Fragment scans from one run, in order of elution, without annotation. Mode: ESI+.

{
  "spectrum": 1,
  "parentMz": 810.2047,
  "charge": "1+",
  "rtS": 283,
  "peaks": [[184.073,10],[498.149,13],[557.162,42],[558.165,6],[616.176,100],[617.178,16],[810.208,5]]
}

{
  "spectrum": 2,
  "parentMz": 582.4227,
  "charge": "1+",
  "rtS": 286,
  "peaks": [[73.029,3],[86.097,13],[104.107,3],[125.000,5],[184.073,100],[297.123,10],[524.371,26]]
}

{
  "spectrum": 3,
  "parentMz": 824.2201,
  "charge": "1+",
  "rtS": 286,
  "peaks": [[70.022,4],[498.149,14],[499.156,3],[557.162,20],[558.164,3],[571.178,17],[572.185,2],[630.191,100],[631.195,15],[824.220,5]]
}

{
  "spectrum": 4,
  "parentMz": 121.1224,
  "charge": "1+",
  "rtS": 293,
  "peaks": [[53.003,88],[59.050,46],[60.045,37],[60.053,100],[65.039,30],[92.022,45],[93.070,32]]
}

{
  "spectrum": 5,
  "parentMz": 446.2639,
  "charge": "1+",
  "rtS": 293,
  "peaks": [[57.071,1],[69.070,1],[71.086,1],[85.102,1],[149.023,4],[165.091,2],[170.042,8],[378.261,7],[392.277,2],[410.287,34],[411.288,3],[446.264,100]]
}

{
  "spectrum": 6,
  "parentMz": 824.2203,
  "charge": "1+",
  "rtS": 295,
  "peaks": [[70.022,5],[92.022,3],[184.073,3],[498.150,12],[499.155,2],[557.163,19],[558.162,3],[571.179,16],[629.192,2],[630.192,100],[631.196,15],[824.219,5]]
}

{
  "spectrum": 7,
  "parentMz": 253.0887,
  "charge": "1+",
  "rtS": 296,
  "peaks": [[59.061,100],[67.055,3],[68.930,3],[69.070,4],[92.020,11],[92.025,4],[92.953,2],[95.086,5],[108.090,2],[108.927,66],[116.968,85],[126.937,5],[132.963,20],[150.956,10],[150.971,3],[168.984,40],[193.002,7],[195.036,58],[211.012,3]]
}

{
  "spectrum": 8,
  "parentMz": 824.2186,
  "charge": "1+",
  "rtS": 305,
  "peaks": [[70.022,5],[104.107,2],[498.149,15],[557.162,18],[558.164,2],[571.179,16],[630.191,100],[631.196,14],[824.217,5]]
}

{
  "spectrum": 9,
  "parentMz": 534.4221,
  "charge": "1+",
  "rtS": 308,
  "peaks": [[92.022,2],[116.968,89],[134.978,9],[152.989,4],[195.036,95],[237.082,100],[238.086,4],[298.346,39],[299.350,5]]
}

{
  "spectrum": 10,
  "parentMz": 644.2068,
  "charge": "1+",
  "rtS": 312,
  "peaks": [[56.929,2],[59.061,8],[73.029,2],[89.060,4],[93.874,2],[100.988,2],[116.968,4],[195.036,3],[299.138,18],[300.143,4],[471.476,2],[498.148,34],[499.154,11],[547.130,2],[553.053,2],[571.178,51],[572.181,4],[613.533,3],[644.207,100]]
}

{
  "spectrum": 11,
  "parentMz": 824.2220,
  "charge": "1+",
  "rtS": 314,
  "peaks": [[70.022,3],[184.073,3],[331.104,3],[498.150,16],[499.150,2],[557.164,23],[571.178,24],[630.191,100],[631.194,17],[824.214,3]]
}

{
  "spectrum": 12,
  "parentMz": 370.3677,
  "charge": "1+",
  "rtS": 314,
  "peaks": [[58.066,26],[116.968,89],[118.984,5],[134.978,3],[152.989,2],[159.014,4],[161.030,2],[184.855,4],[192.897,2],[195.036,100],[268.949,6],[296.331,22],[310.995,4],[311.293,2],[329.007,12],[353.043,4],[370.367,36]]
}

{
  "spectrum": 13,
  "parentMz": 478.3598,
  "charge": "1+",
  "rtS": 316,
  "peaks": [[59.061,3],[71.086,2],[81.070,2],[116.968,57],[134.978,2],[195.036,100],[196.039,2],[284.331,21],[285.333,2]]
}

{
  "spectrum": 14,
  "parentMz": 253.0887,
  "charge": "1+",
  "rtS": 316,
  "peaks": [[59.061,100],[67.055,2],[92.023,8],[95.086,2],[108.927,41],[109.101,2],[116.968,53],[126.937,6],[132.963,10],[150.956,6],[168.984,24],[193.002,5],[195.036,54],[211.031,2]]
}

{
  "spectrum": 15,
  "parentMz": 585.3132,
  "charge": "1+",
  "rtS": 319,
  "peaks": [[73.029,4],[89.060,3],[104.107,3],[116.968,71],[134.979,3],[141.048,6],[152.989,4],[187.053,3],[195.036,100],[243.103,3],[271.143,3],[299.139,58],[300.142,5],[481.308,3],[540.383,14],[541.383,8]]
}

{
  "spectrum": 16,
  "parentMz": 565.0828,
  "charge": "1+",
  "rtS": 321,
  "peaks": [[59.061,2],[89.060,10],[116.968,64],[118.983,4],[133.086,5],[134.978,3],[159.015,3],[184.857,4],[192.897,2],[195.036,100],[196.039,2],[268.949,6],[310.996,6],[329.006,10],[353.044,2],[371.054,77],[372.058,5],[547.328,3]]
}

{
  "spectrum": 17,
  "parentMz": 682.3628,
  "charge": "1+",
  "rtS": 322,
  "peaks": [[57.071,4],[83.050,9],[147.116,7],[215.143,3],[271.205,2],[393.085,3],[449.148,19],[489.354,2],[581.241,10],[637.304,100],[638.308,14],[682.359,5]]
}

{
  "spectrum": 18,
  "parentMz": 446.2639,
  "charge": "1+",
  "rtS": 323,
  "peaks": [[57.071,3],[59.061,8],[60.081,8],[71.086,4],[85.102,3],[149.023,18],[170.042,4],[378.260,3],[410.287,100],[411.290,9],[446.264,87]]
}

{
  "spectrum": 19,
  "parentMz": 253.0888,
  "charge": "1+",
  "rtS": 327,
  "peaks": [[59.061,100],[108.927,23],[116.968,45],[126.937,4],[132.963,7],[150.956,4],[168.984,16],[195.036,43]]
}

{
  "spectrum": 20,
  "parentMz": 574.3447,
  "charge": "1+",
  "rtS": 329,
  "peaks": [[104.107,5],[116.968,69],[195.036,100]]
}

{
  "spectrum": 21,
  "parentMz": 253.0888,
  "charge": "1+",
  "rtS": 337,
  "peaks": [[59.061,100],[92.020,2],[108.927,31],[116.968,49],[126.937,5],[132.963,10],[150.955,2],[168.984,28],[195.036,45],[211.031,2]]
}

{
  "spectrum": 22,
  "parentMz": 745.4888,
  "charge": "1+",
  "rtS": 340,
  "peaks": [[92.022,7],[116.968,5],[135.080,24],[149.096,12],[163.148,6],[191.143,100],[192.147,5],[195.037,6],[644.365,4],[745.489,51]]
}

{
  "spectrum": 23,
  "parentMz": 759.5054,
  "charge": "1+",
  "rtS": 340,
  "peaks": [[59.061,29],[60.056,6],[60.082,100],[73.029,5],[86.097,4],[116.968,5],[184.073,31],[191.142,8],[195.036,7],[759.498,5]]
}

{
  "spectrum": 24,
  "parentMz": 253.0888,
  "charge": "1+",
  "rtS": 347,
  "peaks": [[59.061,100],[108.927,9],[116.968,41],[132.963,2],[168.984,5],[195.036,48]]
}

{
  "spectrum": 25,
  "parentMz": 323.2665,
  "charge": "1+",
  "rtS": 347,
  "peaks": [[57.071,2],[62.982,15],[67.055,2],[69.070,2],[70.066,2],[71.086,3],[81.070,2],[83.022,100],[83.086,3],[92.021,8],[95.086,8],[97.102,3],[112.899,2],[116.071,3],[240.268,30],[263.234,18],[282.279,28],[283.274,13],[323.266,51]]
}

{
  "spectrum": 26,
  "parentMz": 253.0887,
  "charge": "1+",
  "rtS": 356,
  "peaks": [[59.061,100],[81.070,2],[108.927,33],[116.968,53],[126.937,7],[132.963,11],[150.956,4],[168.984,22],[195.036,44],[211.031,2]]
}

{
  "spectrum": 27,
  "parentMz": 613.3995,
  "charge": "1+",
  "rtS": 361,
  "peaks": [[59.061,4],[73.029,3],[105.070,4],[116.968,7],[120.081,100],[121.084,2],[180.102,46],[195.036,9],[406.310,8],[434.303,8]]
}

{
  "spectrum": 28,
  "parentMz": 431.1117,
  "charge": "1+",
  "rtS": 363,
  "peaks": [[86.097,8],[92.022,5],[95.086,2],[116.968,100],[132.102,3],[134.978,7],[152.988,3],[195.036,83],[237.083,69],[413.340,6]]
}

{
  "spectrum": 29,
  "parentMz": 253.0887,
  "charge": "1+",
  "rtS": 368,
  "peaks": [[59.061,100],[67.055,2],[92.023,4],[108.927,35],[116.968,50],[126.937,5],[132.963,10],[150.956,4],[168.984,21],[193.003,4],[195.036,45]]
}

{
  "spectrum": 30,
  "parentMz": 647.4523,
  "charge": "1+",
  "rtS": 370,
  "peaks": [[59.061,100],[92.023,4],[116.968,7],[120.081,13],[180.101,11],[195.036,9]]
}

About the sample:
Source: Homo sapiens
Acquired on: Q-Exactive MS
Study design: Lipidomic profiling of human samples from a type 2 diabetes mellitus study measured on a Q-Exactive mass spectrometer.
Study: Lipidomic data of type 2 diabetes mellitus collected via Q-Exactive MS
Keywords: metabolomics
